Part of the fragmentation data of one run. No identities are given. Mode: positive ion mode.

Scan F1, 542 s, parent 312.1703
mz,intensity
281.090,999
312.170,816
284.170,129
282.090,117
137.106,116
108.039,73
125.068,72
109.072,61
263.082,37
167.071,35
96.073,33
130.063,32
124.061,31
104.046,29
168.117,28
110.086,27
310.171,25
270.127,22

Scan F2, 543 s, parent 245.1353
mz,intensity
120.078,999
103.051,755
98.055,431
104.055,117
154.074,101
91.047,80
105.069,75
121.085,73
115.056,59
112.030,59
153.077,48
137.068,48
125.072,34
99.058,32
97.044,25
118.065,24
117.060,22
102.042,22

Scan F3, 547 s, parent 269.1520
mz,intensity
122.096,999
150.089,812
267.133,565
96.042,547
105.066,434
107.068,398
108.050,285
253.087,283
94.058,225
109.045,191
106.068,165
115.057,149
95.069,111
110.086,102
93.058,96
141.086,96
136.060,92
137.102,86

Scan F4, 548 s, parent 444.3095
mz,intensity
444.307,999
340.296,219
98.092,83
341.300,68
442.292,63
368.300,53
400.318,20
313.101,19
382.149,18
100.070,18
408.142,17
370.292,17
284.107,16
428.159,16
300.114,15
311.103,14
430.159,14
429.147,14

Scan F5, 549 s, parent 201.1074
mz,intensity
103.051,999
130.067,592
118.055,266
105.039,210
158.054,197
182.062,197
113.040,193
128.068,193
147.125,193
160.080,193
145.079,173
94.054,169
116.045,153
134.057,149
109.080,141
114.035,141
117.099,141
131.070,125

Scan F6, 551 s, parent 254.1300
mz,intensity
254.127,999
120.079,76
130.061,63
144.070,51
91.050,49
131.055,47
117.050,43
104.049,43
118.063,42
116.045,36
105.056,34
124.074,27
103.050,21
136.076,19
106.061,19
143.070,19
115.056,16
93.061,16

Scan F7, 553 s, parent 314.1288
mz,intensity
314.125,999
312.131,333
130.057,127
269.099,120
286.131,119
107.056,99
254.115,69
105.065,66
299.157,61
298.115,59
284.097,57
295.073,57
265.078,56
268.098,56
152.081,55
112.075,52
294.162,49
271.135,48

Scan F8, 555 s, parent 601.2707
mz,intensity
302.158,999
303.153,391
96.041,356
599.235,349
254.128,266
582.214,259
122.059,244
361.125,192
423.170,185
478.510,185
468.162,178
105.073,175
110.060,171
389.175,171
284.139,168
280.137,164
316.110,164
332.073,161

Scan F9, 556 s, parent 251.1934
mz,intensity
103.055,999
107.055,831
120.074,803
135.059,486
104.060,467
123.076,458
126.027,458
137.101,458
92.043,411
110.055,411
93.058,401
234.112,401
251.192,392
132.035,373
135.120,373
91.048,327
131.072,327
113.059,318

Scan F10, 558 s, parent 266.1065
mz,intensity
266.104,999
117.081,581
264.116,489
115.048,418
132.066,347
106.059,326
105.064,319
145.078,312
108.094,305
102.030,276
131.083,248
153.056,241
131.133,234
134.066,220
97.005,206
130.065,198
120.078,170
106.966,113

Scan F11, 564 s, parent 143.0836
mz,intensity
112.021,999
99.019,527
113.050,406
114.033,406
115.046,406

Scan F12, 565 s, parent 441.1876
mz,intensity
423.182,999
424.177,567
130.063,543
284.141,531
441.188,392
269.103,348
439.203,252
98.090,217
285.141,214
279.124,145
425.206,120
270.100,110
147.090,104
362.155,99
410.192,98
267.097,95
393.161,91
381.100,87

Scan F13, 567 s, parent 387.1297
mz,intensity
137.045,999
91.049,398
324.155,214
110.033,168
385.174,106
97.021,70
115.040,66
119.037,55
92.052,53
94.041,52
138.042,39
105.065,34
342.126,33
356.198,27
370.091,27
368.162,25
273.143,24
360.068,24

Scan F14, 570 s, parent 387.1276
mz,intensity
137.042,999
91.050,435
324.154,303
385.187,135
110.032,121
322.133,102
92.050,96
138.047,82
94.034,72
97.024,67
115.042,61
119.031,61
368.128,50
323.137,49
130.068,44
121.061,39
367.167,35
368.207,34

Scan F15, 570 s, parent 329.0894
mz,intensity
329.093,999
123.076,545
327.148,93
122.074,67
283.107,61
313.114,58
295.091,57
271.077,55
311.154,52
300.135,51
312.102,47
296.110,46
270.112,42
124.094,41
268.137,41
284.097,40
159.072,40
267.104,39

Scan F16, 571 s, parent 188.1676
mz,intensity
130.064,999
115.055,326
99.017,305
104.049,305
94.072,298
97.018,276
111.079,269
146.059,262
94.030,241
107.067,234
118.063,227
140.178,64

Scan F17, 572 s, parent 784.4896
mz,intensity
784.484,999
767.447,306
768.459,161
309.192,59
133.090,54
283.018,40
398.227,40
612.116,38
452.059,35
275.094,34
503.195,34
573.122,34
769.471,33
319.156,31
367.099,31
441.182,31
501.200,31
627.162,31

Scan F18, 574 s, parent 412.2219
mz,intensity
300.134,999
410.302,370
283.143,155
410.199,152
393.188,143
278.118,140
262.058,126
301.133,123
303.114,120
377.120,114
296.135,102
380.112,98
382.175,93
102.090,92
395.191,92
97.043,89
166.072,81
353.213,81

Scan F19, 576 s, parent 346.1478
mz,intensity
282.142,999
284.156,892
344.195,799
328.185,639
327.143,364
110.054,325
137.075,264
287.124,264
312.114,250
315.121,246
283.139,210
132.064,207
283.208,189
319.097,189
109.071,182
258.043,175
304.105,175
311.104,175

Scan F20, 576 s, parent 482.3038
mz,intensity
480.209,999
371.202,463
318.176,385
352.174,385
133.075,375
279.138,346
125.075,327
353.205,327
327.198,307
394.139,307
396.202,307
286.111,297
280.088,288
340.172,288
480.407,283
299.142,273
164.100,263
320.152,263

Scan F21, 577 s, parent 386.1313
mz,intensity
322.137,999
384.172,342
137.046,251
367.151,173
130.055,170
110.042,167
107.065,140
296.143,140
266.104,130
323.146,116
258.104,115
122.064,109
369.167,109
305.149,108
123.106,101
308.124,98
299.135,94
278.100,91

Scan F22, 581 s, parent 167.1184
mz,intensity
104.045,999
138.072,803
111.077,784
97.070,594
109.069,594
137.077,417
115.061,360
95.061,310
105.059,291
110.053,285
120.041,272
148.088,253
96.060,247
121.068,209
108.056,183
122.073,152
98.108,107
108.960,101

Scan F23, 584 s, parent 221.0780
mz,intensity
139.052,999
115.052,849
140.051,646
135.093,289
116.051,235
113.038,194
167.063,171
114.040,154
141.053,151
169.074,139
117.057,137
142.059,119
91.051,112
165.059,109
89.029,95
193.077,95
166.060,84
94.065,74

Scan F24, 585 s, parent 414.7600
mz,intensity
412.319,999
271.163,363
98.089,234
413.163,191
283.176,172
294.100,123
310.161,116
185.073,95
397.184,93
314.209,88
110.060,87
96.074,82
284.112,82
357.144,82
103.049,81
109.113,79
327.145,76
95.054,74

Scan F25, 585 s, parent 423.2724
mz,intensity
406.267,999
407.273,287
421.166,151
120.073,91
389.164,84
364.141,81
130.060,77
391.219,75
312.127,71
98.094,67
379.267,64
260.232,58
259.098,56
291.149,56
362.221,55
363.244,55
409.254,55
97.066,54

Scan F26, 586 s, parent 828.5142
mz,intensity
467.211,999
519.349,999
351.110,979
666.990,979
709.264,939
500.095,859
418.127,839
407.034,820
419.176,820
475.238,799
332.196,779
390.198,779
392.091,779
341.124,739
634.188,719
441.287,699
765.782,699
795.413,699

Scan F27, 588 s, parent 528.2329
mz,intensity
286.152,999
130.063,984
287.153,187
243.085,174
172.088,111
131.068,81
132.075,67
216.070,46
145.069,31

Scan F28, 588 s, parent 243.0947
mz,intensity
103.052,999
116.047,430
104.048,305
118.062,254
117.054,136
130.061,133
91.049,107
102.044,102
105.062,86
128.049,78
170.066,55
243.097,54
129.051,53
145.073,53
134.059,31
172.087,30
143.052,24
92.047,24

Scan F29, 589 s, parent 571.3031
mz,intensity
286.152,999
130.063,491
287.157,202
131.067,77
288.152,33

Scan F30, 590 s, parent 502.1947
mz,intensity
243.087,999
172.083,417
483.202,350
283.113,265
324.141,236
285.122,229
484.172,229
258.715,217
405.161,214
500.231,206
170.068,195
310.110,184
288.147,181
318.110,177
440.195,177
405.088,173
499.314,173
154.109,170

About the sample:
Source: Bacteria (unidentified marine isolate)
Instrument: micrOTOF-Q II
This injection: material: bacterial culture extract; medium: A1 liquid medium; method: C18 reverse phase, ESI positive, micrOTOF-Q II; insecticidal activity class: C; extract: ethyl acetate
Dataset: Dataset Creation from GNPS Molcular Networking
